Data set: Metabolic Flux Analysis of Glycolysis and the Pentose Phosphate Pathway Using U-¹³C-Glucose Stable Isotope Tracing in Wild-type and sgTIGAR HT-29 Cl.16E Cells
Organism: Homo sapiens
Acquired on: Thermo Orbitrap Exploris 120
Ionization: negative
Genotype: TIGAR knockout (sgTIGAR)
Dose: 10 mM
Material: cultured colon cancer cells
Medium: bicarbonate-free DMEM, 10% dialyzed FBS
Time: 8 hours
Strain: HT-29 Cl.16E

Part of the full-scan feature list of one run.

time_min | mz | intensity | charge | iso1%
5.85 | 102.9703 | 2.8e5 | - | -
5.85 | 116.0256 | 2.7e5 | - | -
5.85 | 443.0462 | 9.4e5 | 1 | 13
5.85 | 311.9769 | 8.4e5 | 1 | 7
5.85 | 963.0943 | 4.5e5 | - | -
5.85 | 523.0125 | 3.0e5 | - | -
5.85 | 259.0224 | 1.7e5 | - | -
5.86 | 158.9254 | 1.0e6 | - | -
5.86 | 676.0642 | 3.0e5 | - | -
5.86 | 409.9535 | 2.8e5 | - | -
5.86 | 887.1002 | 2.5e5 | - | -
5.86 | 363.0194 | 1.8e5 | - | -
5.86 | 113.0155 | 7.2e5 | - | -
5.86 | 198.9179 | 7.2e5 | - | -
5.86 | 541.0231 | 6.0e5 | - | -
5.86 | 774.0418 | 3.4e5 | - | -
5.86 | 300.8662 | 2.7e5 | - | -
5.86 | 850.0358 | 2.6e5 | - | -
5.86 | 364.9677 | 2.4e5 | - | -
5.86 | 985.0766 | 2.3e5 | - | -
5.87 | 112.0517 | 1.2e6 | - | -
5.87 | 196.0365 | 1.1e6 | - | -
5.87 | 351.9693 | 5.6e5 | - | -
5.87 | 114.0189 | 4.3e5 | - | -
5.87 | 87.0087 | 4.1e5 | - | -
5.87 | 563.0052 | 3.5e5 | - | -
5.87 | 497.1018 | 3.0e5 | 1 | 23
5.87 | 872.0180 | 2.4e5 | - | -
5.87 | 195.0331 | 1.3e6 | - | -
5.87 | 660.9828 | 3.2e5 | - | -
5.87 | 296.8948 | 2.5e5 | - | -
5.87 | 427.9643 | 1.9e5 | - | -
5.88 | 197.0399 | 5.1e5 | - | -
5.88 | 203.0230 | 2.4e5 | - | -
5.88 | 471.9280 | 2.1e5 | - | -
5.88 | 449.9463 | 2.0e5 | - | -
5.88 | 547.9232 | 1.9e5 | - | -
5.88 | 318.8768 | 4.3e5 | - | -
5.88 | 219.0622 | 1.8e5 | 1 | 20
5.89 | 141.0170 | 1.7e6 | - | -
5.89 | 216.9285 | 3.1e5 | - | -
5.90 | 119.0171 | 1.0e6 | - | -
5.90 | 456.8462 | 2.7e5 | - | -
5.90 | 134.0472 | 4.5e5 | - | -
5.90 | 149.0092 | 2.2e5 | - | -
5.90 | 238.9104 | 2.2e5 | - | -
5.91 | 194.9058 | 5.0e5 | - | -
5.91 | 130.0227 | 3.2e5 | - | -
5.91 | 134.8947 | 2.9e5 | - | -
5.91 | 336.8874 | 2.9e5 | - | -
5.91 | 85.0295 | 1.8e5 | - | -
5.91 | 175.0158 | 3.7e5 | - | -
5.91 | 132.0293 | 2.9e5 | - | -
5.91 | 260.8924 | 2.7e5 | - | -
5.92 | 165.0193 | 3.7e5 | 1 | 11
5.92 | 121.0295 | 2.8e5 | 1 | 10
5.92 | 129.0194 | 4.7e5 | - | -
5.92 | 89.0429 | 4.4e5 | - | -
5.92 | 177.0225 | 3.5e5 | - | -
5.92 | 128.0353 | 2.4e5 | - | -
5.93 | 118.0139 | 1.7e6 | - | -
5.93 | 178.0259 | 5.3e5 | - | -
5.93 | 91.0504 | 2.4e5 | - | -
5.93 | 133.0327 | 1.4e6 | 1 | 15
5.93 | 131.0261 | 6.5e5 | - | -
5.93 | 117.0104 | 1.7e6 | - | -
5.93 | 88.0396 | 1.5e6 | - | -
5.93 | 134.0472 | 6.5e5 | - | -
5.93 | 179.0292 | 3.9e5 | - | -
5.93 | 385.0014 | 2.4e5 | - | -
5.94 | 73.0206 | 1.0e6 | - | -
5.94 | 74.0239 | 7.9e5 | - | -
5.94 | 132.0294 | 1.9e6 | - | -
5.94 | 175.0159 | 1.8e6 | 1 | 20
5.94 | 133.0328 | 1.7e6 | - | -
5.94 | 71.0139 | 1.5e6 | - | -
5.94 | 87.0362 | 1.3e6 | - | -
5.94 | 85.0295 | 1.1e6 | - | -
5.94 | 89.0429 | 1.1e6 | - | -
5.94 | 129.0194 | 1.1e6 | - | -
5.94 | 177.0226 | 9.6e5 | - | -
5.94 | 112.0122 | 9.0e5 | - | -
5.94 | 134.0361 | 7.4e5 | - | -
5.94 | 296.0565 | 7.3e5 | - | -
5.94 | 114.0189 | 6.0e5 | - | -
5.94 | 115.0222 | 5.6e5 | - | -
5.94 | 173.0092 | 5.6e5 | 1 | 19
5.95 | 178.0259 | 8.4e5 | - | -
5.95 | 74.0240 | 7.2e5 | - | -
5.95 | 342.8954 | 2.1e5 | - | -
5.96 | 137.0277 | 1.7e6 | - | -
5.96 | 87.0362 | 1.1e6 | - | -
5.96 | 89.0429 | 8.8e5 | - | -
5.96 | 364.9607 | 2.5e5 | - | -
5.97 | 194.9058 | 7.0e5 | - | -
5.97 | 146.9660 | 5.0e5 | - | -
5.97 | 282.9577 | 4.6e5 | - | -
5.97 | 134.8947 | 3.7e5 | - | -
5.97 | 327.0705 | 2.9e5 | - | -
5.97 | 119.0171 | 9.7e5 | - | -
5.97 | 195.0331 | 3.1e5 | - | -
5.98 | 168.9894 | 3.6e5 | - | -
5.98 | 141.0170 | 1.8e6 | - | -
5.98 | 201.0255 | 1.6e6 | - | -
5.98 | 178.9727 | 3.2e5 | - | -
5.99 | 134.0472 | 6.6e5 | - | -
5.99 | 567.0867 | 3.0e5 | - | -
5.99 | 583.0605 | 2.3e5 | - | -
5.99 | 336.0508 | 2.2e5 | - | -
5.99 | 204.9882 | 1.9e5 | - | -
5.99 | 766.1270 | 1.9e5 | - | -
5.99 | 551.1130 | 1.8e5 | - | -
5.99 | 191.0581 | 3.5e5 | - | -
5.99 | 728.1711 | 3.3e5 | - | -
5.99 | 387.1174 | 3.0e5 | 1 | 15
5.99 | 545.1048 | 2.7e5 | - | -
5.99 | 750.1532 | 2.6e5 | 1 | 25
5.99 | 241.0595 | 1.9e5 | - | -
6.00 | 196.0365 | 6.3e5 | - | -
6.00 | 119.0171 | 1.9e6 | 1 | 2
6.00 | 192.0618 | 9.4e5 | - | -
6.00 | 280.0356 | 6.9e5 | - | -
6.00 | 72.0172 | 5.0e5 | - | -
6.00 | 306.0766 | 4.6e5 | 1 | 14
6.00 | 197.0398 | 3.4e5 | - | -
6.00 | 668.1505 | 2.4e5 | - | -
6.01 | 646.1678 | 8.3e5 | 1 | 19
6.01 | 203.0673 | 7.1e5 | - | -
6.01 | 205.0738 | 2.9e5 | - | -
6.01 | 791.2780 | 1.8e6 | - | -
6.01 | 74.0247 | 1.6e6 | 1 | 4
6.01 | 193.0650 | 7.0e5 | - | -
6.01 | 88.0404 | 5.2e5 | 1 | 12
6.01 | 171.0411 | 3.8e5 | - | -
6.01 | 731.2569 | 3.3e5 | - | -
6.01 | 194.0685 | 2.7e5 | - | -
6.02 | 192.0618 | 1.2e6 | - | -
6.02 | 145.0619 | 1.1e6 | 1 | 15
6.02 | 89.0244 | 7.0e5 | - | -
6.02 | 172.0008 | 1.8e5 | - | -
6.02 | 71.0139 | 1.7e6 | - | -
6.02 | 111.0089 | 1.5e6 | - | -
6.02 | 408.0117 | 1.4e6 | 1 | 30
6.02 | 122.9853 | 8.2e5 | - | -
6.02 | 193.0651 | 8.2e5 | - | -
6.02 | 402.9949 | 7.2e5 | - | -
6.02 | 410.0184 | 5.9e5 | - | -
6.02 | 974.3438 | 5.9e5 | 1 | 31
6.02 | 128.0354 | 4.6e5 | - | -
6.02 | 425.1459 | 3.0e5 | 1 | 19
6.02 | 73.0407 | 2.9e5 | - | -
6.02 | 630.1939 | 1.4e6 | 1 | 20
6.02 | 73.0206 | 8.7e5 | - | -
6.02 | 829.2338 | 6.1e5 | - | -
6.02 | 792.2815 | 4.5e5 | 1 | 32
6.02 | 996.3259 | 4.0e5 | 1 | 43
6.02 | 92.0345 | 4.0e5 | - | -
6.02 | 201.0710 | 3.3e5 | - | -
6.02 | 207.0807 | 3.1e5 | - | -
6.02 | 548.1909 | 3.0e5 | 1 | 23
6.02 | 91.0504 | 2.9e5 | - | -
6.02 | 74.9998 | 2.8e5 | - | -
6.02 | 91.0311 | 2.5e5 | - | -
6.02 | 116.0717 | 2.0e5 | - | -
6.02 | 914.3229 | 1.9e5 | 1 | 43
6.02 | 159.0776 | 1.9e5 | - | -
6.02 | 88.9880 | 1.9e5 | - | -
6.02 | 835.2432 | 1.8e5 | - | -
6.03 | 111.0088 | 1.4e6 | - | -
6.03 | 202.0788 | 8.7e5 | - | -
6.03 | 196.0365 | 8.2e5 | - | -
6.03 | 205.0741 | 7.0e5 | 1 | 25
6.03 | 185.0568 | 5.4e5 | 1 | 8
6.03 | 203.0866 | 5.1e5 | - | -
6.03 | 1012.2993 | 3.4e5 | - | -
6.03 | 203.0231 | 2.8e5 | - | -
6.03 | 147.0299 | 1.8e5 | - | -
6.03 | 813.2604 | 9.6e5 | 1 | 27
6.03 | 122.9853 | 7.3e5 | - | -
6.03 | 411.0217 | 3.0e5 | - | -
6.04 | 113.0155 | 5.0e5 | - | -
6.04 | 851.2161 | 2.9e5 | - | -
6.04 | 134.0370 | 9.1e5 | - | -
6.04 | 175.0359 | 2.5e5 | - | -
6.04 | 895.2630 | 2.4e5 | - | -
6.05 | 168.9894 | 4.0e5 | - | -
6.05 | 690.2163 | 3.2e5 | - | -
6.05 | 135.0403 | 1.1e6 | - | -
6.05 | 91.0505 | 3.0e5 | - | -
6.05 | 177.0428 | 2.6e5 | - | -
6.05 | 168.0483 | 1.8e5 | 1 | 22
6.06 | 134.0370 | 1.0e6 | - | -
6.06 | 136.0436 | 5.0e5 | - | -
6.06 | 88.0404 | 4.6e5 | - | -
6.06 | 175.0360 | 4.3e5 | - | -
6.06 | 327.0704 | 3.3e5 | - | -
6.06 | 246.0732 | 2.4e5 | 1 | 22
6.06 | 141.0170 | 1.9e6 | 1 | 6
6.06 | 135.0405 | 9.7e5 | - | -
6.06 | 178.0461 | 2.7e5 | - | -
6.06 | 93.0094 | 1.7e5 | - | -
6.07 | 712.1972 | 5.2e5 | 1 | 28
6.07 | 135.0403 | 6.4e5 | - | -
6.08 | 529.1309 | 6.0e5 | 1 | 17
6.08 | 111.0088 | 1.0e6 | - | -
6.08 | 203.0231 | 2.7e5 | - | -
6.09 | 204.9883 | 2.3e5 | - | -
6.09 | 259.0224 | 9.8e5 | 1 | 9
6.09 | 154.0622 | 4.1e5 | 1 | 8
6.10 | 567.0869 | 2.7e5 | - | -
6.11 | 551.1130 | 2.6e5 | 1 | 21
6.11 | 119.0171 | 9.2e5 | - | -
6.11 | 201.0255 | 1.5e6 | - | -
6.12 | 197.0398 | 2.5e5 | - | -
6.12 | 72.0172 | 2.4e5 | - | -
6.13 | 118.0139 | 1.6e6 | - | -
6.13 | 264.0392 | 2.6e5 | - | -
6.13 | 172.0008 | 1.9e5 | - | -
6.13 | 96.9601 | 6.6e5 | - | -
6.13 | 203.0148 | 2.6e5 | - | -
6.13 | 319.0436 | 1.7e5 | - | -
6.14 | 112.0122 | 4.3e5 | - | -
6.14 | 358.0843 | 2.5e5 | - | -
6.15 | 114.0188 | 5.9e5 | - | -
6.15 | 236.9880 | 3.5e5 | - | -
6.15 | 194.9058 | 2.7e5 | - | -
6.15 | 92.0345 | 1.9e5 | - | -
6.16 | 196.0365 | 1.8e6 | - | -
6.16 | 112.0122 | 1.2e6 | - | -
6.16 | 113.0155 | 1.2e6 | - | -
6.16 | 197.0398 | 8.3e5 | - | -
6.16 | 115.0222 | 7.3e5 | - | -
6.16 | 173.0092 | 4.7e5 | - | -
6.16 | 116.0256 | 4.6e5 | - | -
6.16 | 87.0087 | 4.3e5 | - | -
6.16 | 175.0159 | 3.3e5 | 1 | 19
6.16 | 129.0194 | 2.8e5 | - | -
6.16 | 516.1068 | 1.8e5 | 1 | 23
6.16 | 114.0189 | 7.7e5 | - | -
6.16 | 216.9094 | 6.0e5 | - | -
6.16 | 85.0295 | 2.5e5 | - | -
6.16 | 363.0099 | 4.1e5 | - | -
6.17 | 295.8936 | 2.0e5 | - | -
6.17 | 196.9233 | 1.3e6 | - | -
6.17 | 179.8826 | 9.8e5 | - | -
6.17 | 196.8853 | 7.9e5 | - | -
6.17 | 377.9935 | 5.7e5 | - | -
6.17 | 519.9242 | 2.7e5 | - | -
6.17 | 79.9573 | 2.4e5 | - | -
6.17 | 196.9316 | 2.4e5 | - | -
6.17 | 260.8395 | 2.3e5 | - | -
6.17 | 681.0080 | 1.8e5 | - | -
6.18 | 259.8394 | 1.8e6 | - | -
6.18 | 216.9094 | 1.8e6 | - | -
6.18 | 97.9595 | 4.2e5 | - | -
6.18 | 617.8918 | 3.6e5 | - | -
6.18 | 176.9169 | 3.5e5 | - | -
6.18 | 336.8589 | 3.1e5 | - | -
6.18 | 456.8081 | 3.0e5 | - | -
6.18 | 497.9427 | 2.5e5 | - | -
6.18 | 737.8413 | 2.3e5 | - | -
6.18 | 639.8726 | 2.1e5 | - | -
6.18 | 118.9421 | 1.8e5 | - | -
6.18 | 218.9052 | 1.8e5 | - | -
6.18 | 174.9374 | 1.1e6 | - | -
6.18 | 136.8917 | 2.0e5 | - | -
6.18 | 588.0750 | 1.9e5 | 1 | 22
6.18 | 358.8407 | 1.8e5 | - | -
6.19 | 599.1118 | 9.5e5 | - | -
6.19 | 594.0951 | 7.8e5 | 1 | 24
6.19 | 249.0381 | 6.8e5 | - | -
6.19 | 593.0918 | 3.4e5 | - | -
6.19 | 243.0180 | 2.7e5 | - | -
6.19 | 260.8733 | 2.6e5 | - | -
6.19 | 252.9148 | 2.2e5 | - | -
6.19 | 114.0561 | 1.9e5 | - | -
6.19 | 421.9574 | 1.8e5 | - | -
6.19 | 294.9935 | 9.3e5 | 1 | 8
6.19 | 194.0298 | 8.0e5 | - | -
6.19 | 600.1153 | 6.2e5 | 1 | 61
6.19 | 297.0002 | 5.4e5 | 1 | 18
6.19 | 134.8947 | 5.0e5 | - | -
6.19 | 200.9451 | 3.6e5 | - | -
6.19 | 293.9971 | 2.3e5 | - | -
6.19 | 299.0069 | 1.9e5 | - | -
6.19 | 372.9707 | 1.8e5 | - | -
6.20 | 196.0365 | 1.8e6 | - | -
6.20 | 113.0155 | 1.3e6 | - | -
6.20 | 112.0122 | 1.2e6 | - | -
6.20 | 117.0104 | 9.1e5 | - | -
6.20 | 197.0399 | 8.6e5 | - | -
6.20 | 115.0222 | 7.9e5 | - | -
6.20 | 173.0092 | 5.0e5 | - | -
6.20 | 87.0087 | 4.4e5 | - | -
6.20 | 146.0459 | 4.3e5 | - | -
6.20 | 116.0256 | 3.9e5 | - | -
6.20 | 236.9880 | 3.6e5 | 1 | 13
6.20 | 175.0159 | 3.2e5 | - | -
6.20 | 129.0194 | 2.5e5 | - | -
6.20 | 238.9947 | 1.9e5 | - | -
6.20 | 282.9482 | 1.8e5 | - | -
6.20 | 239.9980 | 1.8e5 | - | -
6.20 | 137.0277 | 1.3e6 | 1 | 2
6.21 | 141.0170 | 1.6e6 | - | -
6.21 | 117.0104 | 1.0e6 | - | -
6.21 | 154.9474 | 1.8e5 | - | -
6.21 | 154.0622 | 1.7e5 | - | -
6.22 | 146.9660 | 5.0e5 | - | -
6.22 | 96.9696 | 9.9e5 | - | -
6.22 | 134.0472 | 4.8e5 | - | -
6.22 | 282.9577 | 2.0e5 | - | -
6.24 | 194.9058 | 9.4e5 | - | -
6.24 | 114.0188 | 5.8e5 | - | -
6.24 | 241.0595 | 3.5e5 | - | -
6.24 | 236.9880 | 3.5e5 | - | -
6.24 | 294.9934 | 2.7e5 | - | -
6.24 | 175.0157 | 1.7e5 | - | -
6.25 | 259.0224 | 9.1e5 | 1 | 8
6.25 | 236.0234 | 7.4e5 | 1 | 16
6.25 | 135.0505 | 6.8e5 | - | -
6.25 | 297.0001 | 1.7e5 | - | -
6.25 | 112.0121 | 8.7e5 | - | -
6.25 | 197.0398 | 6.4e5 | - | -
6.25 | 554.9565 | 4.8e5 | - | -
6.25 | 216.0181 | 2.0e5 | - | -
6.25 | 88.0403 | 1.9e5 | - | -
6.25 | 187.9957 | 1.6e6 | - | -
6.25 | 711.0224 | 2.5e5 | 1 | 35
6.25 | 630.9513 | 2.5e5 | - | -
6.25 | 92.0345 | 2.0e5 | - | -
6.25 | 218.0129 | 1.8e5 | - | -
6.26 | 96.9601 | 1.3e6 | - | -
6.26 | 549.9397 | 4.5e5 | - | -
6.26 | 471.0188 | 3.1e5 | 1 | 45
6.26 | 809.9534 | 2.2e5 | - | -
6.26 | 799.9684 | 2.1e5 | 2 | 116
6.26 | 590.9887 | 1.8e5 | - | -
6.26 | 542.4581 | 1.7e5 | 2 | 64
6.26 | 533.9772 | 1.4e6 | 1 | 30
6.26 | 266.9825 | 7.9e5 | 2 | 55
6.26 | 202.0263 | 7.6e5 | 1 | 22
6.26 | 345.0088 | 7.1e5 | - | -
6.26 | 591.9927 | 5.5e5 | - | -
6.26 | 786.4731 | 5.1e5 | 2 | 117
6.26 | 265.4819 | 3.5e5 | - | -
6.26 | 790.4851 | 2.8e5 | 2 | 72
6.26 | 625.9348 | 2.7e5 | - | -
6.26 | 795.4549 | 2.3e5 | 2 | 95
6.26 | 517.9744 | 2.2e5 | - | -
6.26 | 785.4672 | 2.0e5 | 2 | 106
6.26 | 612.9411 | 2.0e5 | 1 | 58
6.26 | 545.9680 | 2.0e5 | - | -
6.26 | 607.9244 | 1.9e5 | - | -
6.27 | 530.4651 | 1.4e6 | 2 | 64
6.27 | 410.9139 | 1.4e6 | 1 | 22
6.27 | 202.0788 | 1.3e6 | - | -
6.27 | 203.0866 | 7.5e5 | - | -
6.27 | 264.4740 | 7.4e5 | 2 | 24
6.27 | 609.9609 | 7.0e5 | 1 | 25
6.27 | 136.0539 | 6.9e5 | - | -
6.27 | 783.9647 | 3.5e5 | 2 | 101
6.27 | 565.9554 | 3.4e5 | - | -
6.27 | 1039.9697 | 2.7e5 | 1 | 77
6.27 | 296.8822 | 2.5e5 | - | -
6.27 | 265.1480 | 2.4e5 | - | -
6.27 | 806.4476 | 2.1e5 | 2 | 60
6.27 | 689.0545 | 1.9e5 | - | -
6.27 | 510.0019 | 1.6e6 | - | -
6.27 | 432.0423 | 1.5e6 | 1 | 45
6.27 | 521.9899 | 1.5e6 | 2 | 81
6.27 | 516.9731 | 1.1e6 | 2 | 40
6.27 | 533.4750 | 7.5e5 | 1 | 56
6.27 | 466.0021 | 3.2e5 | - | -
6.27 | 278.8717 | 3.1e5 | - | -
6.27 | 528.4580 | 3.0e5 | - | -
6.27 | 716.0389 | 2.8e5 | 1 | 47
6.27 | 801.4728 | 2.6e5 | 1 | 39
6.27 | 396.9166 | 2.4e5 | - | -
6.27 | 571.9748 | 2.1e5 | 1 | 37
6.27 | 158.9256 | 1.8e5 | - | -
6.28 | 217.0030 | 1.6e6 | 1 | 8
6.28 | 192.0231 | 8.1e5 | - | -
6.28 | 508.9985 | 8.0e5 | - | -
6.28 | 614.9777 | 7.8e5 | 1 | 51
6.28 | 797.4622 | 3.5e5 | 2 | 133
6.28 | 570.9719 | 3.1e5 | - | -
6.28 | 794.9540 | 2.7e5 | 1 | 81
6.28 | 596.9992 | 2.4e5 | 1 | 62
6.28 | 550.9853 | 2.0e5 | - | -
6.28 | 544.4661 | 2.0e5 | - | -
6.28 | 562.9062 | 1.8e5 | - | -
6.28 | 112.0121 | 1.0e6 | - | -
6.28 | 137.0573 | 2.8e5 | - | -
6.28 | 541.9576 | 2.7e5 | - | -
6.28 | 235.9737 | 2.4e5 | - | -
6.28 | 88.0404 | 2.3e5 | - | -
6.28 | 805.9485 | 2.1e5 | - | -
6.28 | 541.4569 | 2.0e5 | - | -
6.28 | 534.9721 | 1.9e5 | - | -
6.28 | 408.0116 | 1.9e5 | 1 | 32
